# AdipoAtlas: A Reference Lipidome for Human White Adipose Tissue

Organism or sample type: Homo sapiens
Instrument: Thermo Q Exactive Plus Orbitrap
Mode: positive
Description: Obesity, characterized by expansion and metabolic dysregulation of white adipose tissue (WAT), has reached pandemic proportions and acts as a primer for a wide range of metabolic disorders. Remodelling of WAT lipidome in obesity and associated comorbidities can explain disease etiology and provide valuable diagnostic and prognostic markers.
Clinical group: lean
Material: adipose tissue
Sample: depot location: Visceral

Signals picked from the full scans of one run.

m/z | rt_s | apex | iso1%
805.574 | 390 | 7.1e5 | 63
196.648 | 390 | 5.6e5 | 32
1190.890 | 390 | 3.4e5 | -
833.568 | 390 | 3.2e5 | -
826.669 | 390 | 2.9e5 | -
196.899 | 390 | 2.4e5 | -
810.092 | 390 | 1.7e6 | 28
775.605 | 390 | 1.5e6 | -
795.068 | 390 | 1.3e6 | -
812.603 | 390 | 1.1e6 | -
797.085 | 390 | 1.0e6 | -
738.541 | 390 | 9.7e5 | 49
413.786 | 390 | 6.3e5 | 80
802.633 | 390 | 5.7e5 | 61
803.561 | 390 | 4.2e5 | -
805.069 | 390 | 4.1e5 | -
530.017 | 390 | 4.1e5 | 52
1187.363 | 390 | 4.0e5 | 123
828.684 | 390 | 3.8e5 | -
728.559 | 390 | 3.4e5 | -
807.085 | 390 | 3.2e5 | -
793.573 | 391 | 3.4e5 | -
788.569 | 391 | 2.8e5 | -
785.086 | 392 | 1.2e6 | 46
180.979 | 392 | 7.2e5 | -
1188.370 | 392 | 4.8e5 | 98
822.036 | 392 | 2.8e5 | -
553.701 | 392 | 2.6e5 | -
794.567 | 392 | 2.2e6 | -
795.573 | 392 | 1.9e6 | 69
778.535 | 392 | 1.3e6 | 43
864.571 | 392 | 8.9e5 | 71
784.078 | 392 | 8.3e5 | -
798.638 | 392 | 6.6e5 | 52
792.629 | 392 | 3.1e5 | -
760.507 | 392 | 2.6e5 | -
782.061 | 393 | 1.5e6 | -
862.555 | 393 | 9.0e5 | 50
1174.356 | 393 | 4.9e5 | 85
1162.857 | 393 | 4.0e5 | 93
